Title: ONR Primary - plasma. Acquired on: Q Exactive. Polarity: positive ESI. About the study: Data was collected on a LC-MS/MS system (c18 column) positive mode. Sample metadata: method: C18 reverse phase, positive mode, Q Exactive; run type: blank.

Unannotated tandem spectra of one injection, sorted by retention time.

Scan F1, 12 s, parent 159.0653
DOMINANT, over 50% | 113.964, 72.937
INTERMEDIATE, 10 to 50% | 90.948, 131.974, 55.935, 154.990, 56.943, 117.959, 148.977, 128.951, 141.959
MINOR, up to 10% | 130.966, 57.034, 107.950, 88.932, 135.946, 125.961, 89.940, 146.961, 106.943, 108.958, 99.948, 159.065, 76.933, 127.979, 153.956, 135.970, 88.969

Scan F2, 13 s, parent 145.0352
DOMINANT, over 50% | 122.019, 84.960, 121.966
INTERMEDIATE, 10 to 50% | 145.035, 62.929
MINOR, up to 10% | 102.970, 128.019, 97.008, 103.955, 125.986, 136.035, 104.009, 120.024, 100.024, 78.997, 135.982, 120.980, 71.952, 59.941, 105.003, 115.954, 126.956, 85.963, 133.965, 110.009, 56.965, 60.987, 85.028

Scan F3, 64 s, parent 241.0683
DOMINANT, over 50% | 181.047, 241.069
INTERMEDIATE, 10 to 50% | 159.065
MINOR, up to 10% | 84.960, 101.138, 200.201, 94.115, 172.951, 116.034, 95.086, 76.092

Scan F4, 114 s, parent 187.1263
DOMINANT, over 50% | 88.022
INTERMEDIATE, 10 to 50% | 187.126, 164.983, 83.086, 123.964
MINOR, up to 10% | 55.935, 163.988, 111.044, 64.955, 116.951, 146.980, 163.939, 134.962, 128.951, 113.964, 146.962, 107.880

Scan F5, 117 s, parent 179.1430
DOMINANT, over 50% | 56.965, 97.991
INTERMEDIATE, 10 to 50% | 179.143, 116.002
MINOR, up to 10% | 139.018, 155.975, 113.964, 140.951, 119.049, 72.937, 102.948, 70.981, 142.967, 96.938, 74.976

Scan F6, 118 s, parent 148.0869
DOMINANT, over 50% | 123.964
INTERMEDIATE, 10 to 50% | 64.928, 148.087, 124.968, 105.954
MINOR, up to 10% | 124.015, 97.008, 130.966, 120.023, 88.952, 107.950, 137.980, 130.008, 89.940, 125.961, 121.028, 78.997

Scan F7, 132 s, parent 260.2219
DOMINANT, over 50% | 260.222, 116.071
INTERMEDIATE, 10 to 50% | 102.055, 73.029
MINOR, up to 10% | 57.070, 242.211, 172.953, 195.959, 154.931, 71.086, 208.878, 85.101, 154.942, 120.065, 86.060, 226.955, 172.940, 70.065, 192.103, 253.853

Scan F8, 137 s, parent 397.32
DOMINANT, over 50% | 379.314
INTERMEDIATE, 10 to 50% | 397.324, 380.318, 256.884
MINOR, up to 10% | 379.360, 152.865, 270.850, 131.837, 137.005, 319.068, 86.007, 68.911

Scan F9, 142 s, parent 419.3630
DOMINANT, over 50% | 105.070, 384.326
INTERMEDIATE, 10 to 50% | 131.085, 117.070, 401.352, 355.298
MINOR, up to 10% | 367.298, 173.132, 385.331, 145.101, 91.053, 359.276, 120.081, 140.981, 381.747, 86.026, 122.096

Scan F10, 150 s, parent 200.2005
DOMINANT, over 50% | 117.959
INTERMEDIATE, 10 to 50% | 200.201, 135.970, 158.986, 76.933, 74.097
MINOR, up to 10% | 128.951, 100.076, 88.076, 146.962, 131.975, 158.154, 155.974, 118.960, 57.070, 158.961, 177.956, 55.935, 102.091, 169.977, 135.945, 94.944, 153.957, 178.990, 159.157, 107.950, 75.100, 74.060

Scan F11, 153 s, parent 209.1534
DOMINANT, over 50% | 117.959, 209.154
INTERMEDIATE, 10 to 50% | 158.986, 135.970
MINOR, up to 10% | 185.997, 167.986, 126.956, 118.968, 144.967, 84.960, 131.975, 57.070, 118.960, 149.060, 140.976, 150.102, 127.980, 81.070

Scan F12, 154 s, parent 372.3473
DOMINANT, over 50% | 97.101, 83.086, 69.070, 81.070, 95.086
INTERMEDIATE, 10 to 50% | 57.070, 109.101, 111.117, 71.086, 319.299, 123.116, 161.133, 89.060, 67.055, 55.055, 107.085, 336.326, 125.133, 175.148, 135.116, 85.101, 121.101, 133.101
MINOR, up to 10% | 147.117, 355.322, 125.096, 155.142, 151.148

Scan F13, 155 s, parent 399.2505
DOMINANT, over 50% | 199.073, 57.070
INTERMEDIATE, 10 to 50% | 101.096, 83.086, 299.161, 55.055, 143.010, 98.984
MINOR, up to 10% | 59.050, 142.122, 125.000, 380.315, 200.076, 399.253, 243.099, 381.318, 225.087, 84.089, 73.029, 89.060, 300.163, 283.260, 173.807

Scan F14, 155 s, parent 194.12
DOMINANT, over 50% | 111.968
INTERMEDIATE, 10 to 50% | 194.117, 129.979, 135.044, 152.995, 112.966, 70.942, 111.984, 58.066, 148.977
MINOR, up to 10% | 70.958, 130.966, 71.940, 130.977, 153.993, 113.964, 171.992, 88.952, 152.082, 153.011, 89.060, 72.938, 125.984, 95.086, 124.087, 88.968, 138.066, 57.070

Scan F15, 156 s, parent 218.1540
DOMINANT, over 50% | 218.154
INTERMEDIATE, 10 to 50% | 153.937, 135.926, 176.953
MINOR, up to 10% | 154.974, 171.947, 113.964, 94.900, 57.070, 167.952, 136.963, 203.130, 176.094, 176.117, 177.990, 202.123, 176.080, 177.114, 118.967, 136.925, 124.087, 201.077, 177.955, 178.097, 131.975, 135.091, 154.990, 136.051

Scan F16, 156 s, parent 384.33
DOMINANT, over 50% | 384.329
INTERMEDIATE, 10 to 50% | 92.053
MINOR, up to 10% | 337.896, 339.196, 109.101, 338.897, 219.869, 132.047, 79.901, 83.951, 55.012

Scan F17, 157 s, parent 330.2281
DOMINANT, over 50% | 171.014
INTERMEDIATE, 10 to 50% | 239.113, 153.004, 155.019, 307.212, 194.030
MINOR, up to 10% | 223.118, 137.009, 262.129, 221.103, 178.035, 172.014, 246.134, 185.029, 103.039, 266.874, 226.879, 308.215, 57.070, 231.047, 253.131, 108.896

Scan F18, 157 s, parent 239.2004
DOMINANT, over 50% | 99.044, 239.200
INTERMEDIATE, 10 to 50% | 69.070, 89.060, 85.029, 127.075, 57.070, 95.086, 81.070
MINOR, up to 10% | 83.086, 139.112, 133.086, 97.065, 111.080, 221.190, 55.055, 71.086, 109.101, 85.101, 101.096, 123.116, 111.117, 129.127, 97.101, 113.060, 71.049, 73.065, 67.055

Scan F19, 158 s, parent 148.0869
DOMINANT, over 50% | 123.964
INTERMEDIATE, 10 to 50% | 148.087, 64.928, 124.968, 105.954
MINOR, up to 10% | 137.980, 107.060, 108.056, 82.938, 106.957

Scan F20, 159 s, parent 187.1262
DOMINANT, over 50% | 123.964, 88.022
INTERMEDIATE, 10 to 50% | 146.980, 187.126, 83.086, 122.963, 121.966, 145.980, 64.928
MINOR, up to 10% | 116.952, 105.953, 117.959, 118.967, 134.962, 144.982, 116.107, 146.071, 62.930, 137.980, 154.954, 142.068, 105.048, 141.983, 147.078, 55.055, 119.976, 146.060, 76.933

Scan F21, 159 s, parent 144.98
DOMINANT, over 50% | 121.966
INTERMEDIATE, 10 to 50% | 62.929, 103.955, 144.982
MINOR, up to 10% | 135.982, 131.962, 122.970

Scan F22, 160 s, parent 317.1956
DOMINANT, over 50% | 185.030, 317.196
INTERMEDIATE, 10 to 50% | 171.014, 167.019, 153.003
MINOR, up to 10% | 169.035, 183.051, 156.093, 155.019, 186.029, 253.861, 221.103, 281.156, 57.070, 307.797, 97.101

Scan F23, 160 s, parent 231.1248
DOMINANT, over 50% | 148.087, 189.113, 149.071
INTERMEDIATE, 10 to 50% | 190.096, 149.082, 189.077, 172.086, 174.128, 214.098, 150.066, 225.892

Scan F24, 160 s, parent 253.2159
DOMINANT, over 50% | 253.216, 99.044
INTERMEDIATE, 10 to 50% | 95.085, 69.070, 109.101, 57.070, 85.028, 81.070, 83.086, 55.055, 71.086, 97.101, 97.065, 67.055, 123.117, 101.096
MINOR, up to 10% | 155.107, 85.101, 139.112, 127.075, 141.090, 57.034, 121.101, 137.133, 115.111, 235.206, 59.050, 153.127

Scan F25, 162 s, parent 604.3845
DOMINANT, over 50% | 177.127, 207.102, 263.164
INTERMEDIATE, 10 to 50% | 87.044, 121.065, 163.075
MINOR, up to 10% | 219.138, 178.131, 208.105, 264.167

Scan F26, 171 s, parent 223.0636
DOMINANT, over 50% | 141.959, 113.964, 159.969, 72.937, 182.985
INTERMEDIATE, 10 to 50% | 155.975, 200.972, 177.956, 131.974, 153.959, 90.948, 154.990, 137.964, 223.063
MINOR, up to 10% | 178.990, 130.967, 102.948, 164.082, 159.946, 156.983, 73.029, 148.977, 173.985, 182.961, 111.968, 56.943, 139.963, 89.940

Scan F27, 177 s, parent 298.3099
DOMINANT, over 50% | 298.310
MINOR, up to 10% | 257.102, 233.900, 233.119, 119.957, 204.766

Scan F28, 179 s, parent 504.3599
DOMINANT, over 50% | 347.176, 403.238
INTERMEDIATE, 10 to 50% | 291.114, 235.052, 459.302, 348.180
MINOR, up to 10% | 406.941, 115.964, 502.016, 178.223, 432.385, 419.434, 279.226, 167.813

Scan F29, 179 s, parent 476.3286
DOMINANT, over 50% | 347.177, 291.114
INTERMEDIATE, 10 to 50% | 403.240, 235.052, 57.070, 459.302
MINOR, up to 10% | 348.182, 404.244, 292.116

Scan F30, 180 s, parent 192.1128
DOMINANT, over 50% | 192.112, 150.066, 151.087, 150.103
INTERMEDIATE, 10 to 50% | 150.077, 149.082, 174.066, 110.060, 149.071, 152.094, 109.040, 164.082, 126.066, 152.082, 151.097, 151.061, 175.063, 150.091, 111.092, 68.050, 107.085, 175.087
MINOR, up to 10% | 75.049, 75.922, 57.018

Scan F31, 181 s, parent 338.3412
DOMINANT, over 50% | 338.341
INTERMEDIATE, 10 to 50% | 256.264, 83.086, 69.070, 57.070, 97.101, 95.085, 303.304, 111.117, 81.070
MINOR, up to 10% | 71.086, 135.117, 149.133, 55.055, 100.076, 109.101, 121.101, 93.069, 128.107, 107.085, 67.054, 163.149, 111.080, 226.974, 114.091, 116.919, 79.095

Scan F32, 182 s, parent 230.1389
DOMINANT, over 50% | 230.141
INTERMEDIATE, 10 to 50% | 118.949, 165.963, 148.087, 119.957
MINOR, up to 10% | 188.979, 120.965, 136.960, 143.981, 121.972, 213.078, 170.010, 164.109

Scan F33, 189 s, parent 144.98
DOMINANT, over 50% | 121.966
INTERMEDIATE, 10 to 50% | 62.929, 144.982, 103.955
MINOR, up to 10% | 135.982, 131.962

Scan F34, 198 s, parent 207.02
DOMINANT, over 50% | 115.964
INTERMEDIATE, 10 to 50% | 156.991, 133.974
MINOR, up to 10% | 184.001, 165.991, 207.017, 116.972, 129.980, 165.114, 138.980, 142.975, 84.946, 139.988, 125.972

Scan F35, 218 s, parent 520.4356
DOMINANT, over 50% | 177.055
INTERMEDIATE, 10 to 50% | 57.070, 149.060
MINOR, up to 10% | 233.118, 71.086, 205.122, 85.101, 213.076, 107.049, 135.044, 195.065, 163.112, 178.058, 387.014, 117.959, 380.438, 466.789, 324.377

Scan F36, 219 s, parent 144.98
DOMINANT, over 50% | 121.966
INTERMEDIATE, 10 to 50% | 62.929, 103.955, 144.982
MINOR, up to 10% | 131.962, 135.982

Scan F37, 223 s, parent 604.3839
DOMINANT, over 50% | 177.127, 207.102
INTERMEDIATE, 10 to 50% | 263.164, 87.044, 115.964, 121.065
MINOR, up to 10% | 163.075, 219.137, 178.130, 251.152, 414.467, 423.691, 85.950, 56.977

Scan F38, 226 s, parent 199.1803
DOMINANT, over 50% | 74.097, 115.964
INTERMEDIATE, 10 to 50% | 117.959, 100.076, 199.180, 156.991, 158.154, 133.975, 158.986, 135.970
MINOR, up to 10% | 76.933, 83.085, 72.045, 176.001, 74.938, 102.092, 129.980, 90.977, 176.997, 183.044, 175.986, 63.918, 97.100

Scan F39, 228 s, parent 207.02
DOMINANT, over 50% | 115.964
INTERMEDIATE, 10 to 50% | 156.991, 133.975
MINOR, up to 10% | 184.001, 165.991, 207.017, 116.972, 129.980, 138.980, 142.975, 165.114, 139.988, 84.946

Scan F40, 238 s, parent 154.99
DOMINANT, over 50% | 113.017, 90.001, 113.964
INTERMEDIATE, 10 to 50% | 91.000, 72.937, 114.016, 99.006, 131.974, 119.957, 100.006, 154.990, 111.012, 83.048, 137.968, 114.092, 116.972, 101.010
MINOR, up to 10% | 90.948, 142.973, 130.063, 102.011, 121.956, 122.022, 139.987, 73.954, 139.967, 74.097, 126.066

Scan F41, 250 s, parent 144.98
DOMINANT, over 50% | 121.966
INTERMEDIATE, 10 to 50% | 62.929, 103.956, 144.982
MINOR, up to 10% | 131.962, 135.982, 80.939, 122.970

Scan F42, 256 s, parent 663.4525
DOMINANT, over 50% | 495.265, 551.327, 439.203
INTERMEDIATE, 10 to 50% | 383.140, 327.078, 57.070, 607.392, 496.268, 59.050
MINOR, up to 10% | 440.207, 484.817, 369.283, 267.798, 289.270, 96.016, 149.046, 247.308, 53.912

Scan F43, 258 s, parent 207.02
DOMINANT, over 50% | 115.964
INTERMEDIATE, 10 to 50% | 156.991, 133.975
MINOR, up to 10% | 184.001, 165.991, 207.018, 116.972, 129.980, 138.980, 142.975, 165.113, 139.988, 84.946

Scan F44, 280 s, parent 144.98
DOMINANT, over 50% | 121.966
INTERMEDIATE, 10 to 50% | 62.929, 103.955, 144.982
MINOR, up to 10% | 131.962, 135.982, 122.970

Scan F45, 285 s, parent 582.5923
DOMINANT, over 50% | 282.279
INTERMEDIATE, 10 to 50% | 281.295, 299.306, 537.533, 115.964
MINOR, up to 10% | 245.772, 147.106, 87.001

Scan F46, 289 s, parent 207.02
DOMINANT, over 50% | 115.964
INTERMEDIATE, 10 to 50% | 156.991, 133.975
MINOR, up to 10% | 184.001, 165.991, 207.017, 116.972, 129.980, 138.980, 165.114, 84.946, 142.975, 139.988, 74.937

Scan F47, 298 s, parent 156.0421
DOMINANT, over 50% | 156.042, 115.964
INTERMEDIATE, 10 to 50% | 74.938, 133.974, 74.097, 114.016, 130.063, 91.001
MINOR, up to 10% | 132.991, 92.948, 73.954, 100.006, 72.937, 113.964, 116.972, 114.092, 91.964, 112.012, 112.052, 131.974, 102.010, 56.945, 56.942

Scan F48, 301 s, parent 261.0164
DOMINANT, over 50% | 194.011, 217.026, 261.017, 176.001, 196.975, 238.000, 104.107, 146.022

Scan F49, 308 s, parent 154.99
DOMINANT, over 50% | 90.001, 113.017
INTERMEDIATE, 10 to 50% | 113.964, 114.016, 91.001, 72.937, 99.006, 111.012, 131.974, 119.957, 100.006, 114.091, 83.048, 126.066, 74.097
MINOR, up to 10% | 154.990, 97.008, 120.965, 137.968, 130.063, 132.991, 80.996, 113.108, 90.948, 122.021, 98.008, 103.011, 102.010

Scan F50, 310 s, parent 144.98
DOMINANT, over 50% | 121.966
INTERMEDIATE, 10 to 50% | 62.929, 103.955, 144.982
MINOR, up to 10% | 131.962, 135.982

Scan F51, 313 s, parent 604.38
DOMINANT, over 50% | 177.127, 207.101
INTERMEDIATE, 10 to 50% | 87.044, 263.164, 115.964, 121.065
MINOR, up to 10% | 218.747, 174.116, 289.235, 98.905, 51.067, 55.011
